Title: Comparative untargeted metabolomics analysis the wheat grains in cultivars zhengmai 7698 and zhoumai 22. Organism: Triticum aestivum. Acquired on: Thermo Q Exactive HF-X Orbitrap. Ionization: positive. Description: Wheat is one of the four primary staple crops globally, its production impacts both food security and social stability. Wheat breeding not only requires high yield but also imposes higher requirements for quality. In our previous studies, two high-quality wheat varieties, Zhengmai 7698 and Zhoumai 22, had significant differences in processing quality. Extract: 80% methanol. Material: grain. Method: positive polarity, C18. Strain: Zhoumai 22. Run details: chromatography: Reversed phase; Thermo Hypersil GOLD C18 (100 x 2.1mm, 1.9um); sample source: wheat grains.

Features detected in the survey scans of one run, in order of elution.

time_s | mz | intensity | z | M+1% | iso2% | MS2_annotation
681 | 780.5502 | 1.2e9 | - | - | - | C42H80NNaO8P+
682 | 312.3257 | 1.3e8 | 1 | 21 | 3 |
682 | 334.3077 | 7.7e7 | 1 | 23 | 4 |
683 | 848.5379 | 9.8e7 | 1 | 52 | - |
683 | 781.5537 | 5.6e8 | - | - | - |
684 | 149.0120 | 7.7e7 | - | - | - |
687 | 149.0120 | 2.1e8 | - | - | - |
688 | 965.6163 | 1.7e8 | 1 | 58 | 23 |
690 | 756.5533 | 3.9e7 | 1 | 49 | - | PC 34:3, C42H78NO8P [M+H]+
691 | 491.2945 | 4.0e7 | 2 | 63 | - |
693 | 360.3233 | 3.9e8 | 1 | 24 | 3 |
693 | 338.3414 | 2.3e8 | 1 | 24 | 3 |
693 | 422.2939 | 9.5e7 | 1 | 23 | 3 |
694 | 478.3292 | 3.0e7 | 1 | 28 | - | C24H49NO6P+
694 | 398.7617 | 2.1e8 | 2 | 48 | - |
694 | 641.5113 | 1.7e8 | 1 | 43 | 11 |
697 | 463.7408 | 3.3e7 | - | - | - |
699 | 738.5490 | 1.1e8 | 1 | 44 | 12 |
699 | 378.2623 | 5.0e7 | - | - | - |
700 | 135.0328 | 1.8e8 | 1 | 4 | - |
701 | 377.7606 | 1.1e8 | 1 | 11 | - |
702 | 103.0070 | 1.6e8 | - | - | - |
702 | 167.0228 | 1.4e8 | - | - | - |
702 | 214.9177 | 8.3e7 | - | - | - |
702 | 637.4800 | 6.5e7 | 1 | 45 | - |
702 | 246.9437 | 5.1e8 | 1 | 5 | 2 |
702 | 278.9699 | 3.4e8 | - | - | - |
702 | 264.9544 | 9.3e7 | 1 | 5 | - |
702 | 376.9017 | 8.3e7 | 1 | 8 | - |
702 | 408.9279 | 5.0e7 | 1 | 8 | - |
702 | 400.2714 | 3.9e7 | - | - | - |
702 | 506.8597 | 3.4e7 | - | - | - |
704 | 121.0174 | 9.0e7 | 1 | 3 | - |
704 | 103.9785 | 5.3e7 | - | - | - |
704 | 149.0048 | 3.1e7 | - | - | - |
705 | 399.7694 | 8.4e7 | 1 | 12 | - |
706 | 136.0043 | 1.1e8 | - | - | - |
706 | 117.9895 | 4.4e7 | - | - | - |
706 | 102.9707 | 3.4e7 | - | - | - |
707 | 479.2199 | 3.7e7 | 2 | 54 | - |
708 | 262.9162 | 1.2e8 | 1 | 5 | - |
708 | 132.9583 | 6.0e7 | - | - | - |
708 | 433.3441 | 4.0e7 | 1 | 33 | 6 |
710 | 151.0052 | 1.1e8 | - | - | - |
715 | 151.0053 | 9.8e7 | - | - | - |
716 | 132.9583 | 5.0e7 | - | - | - |
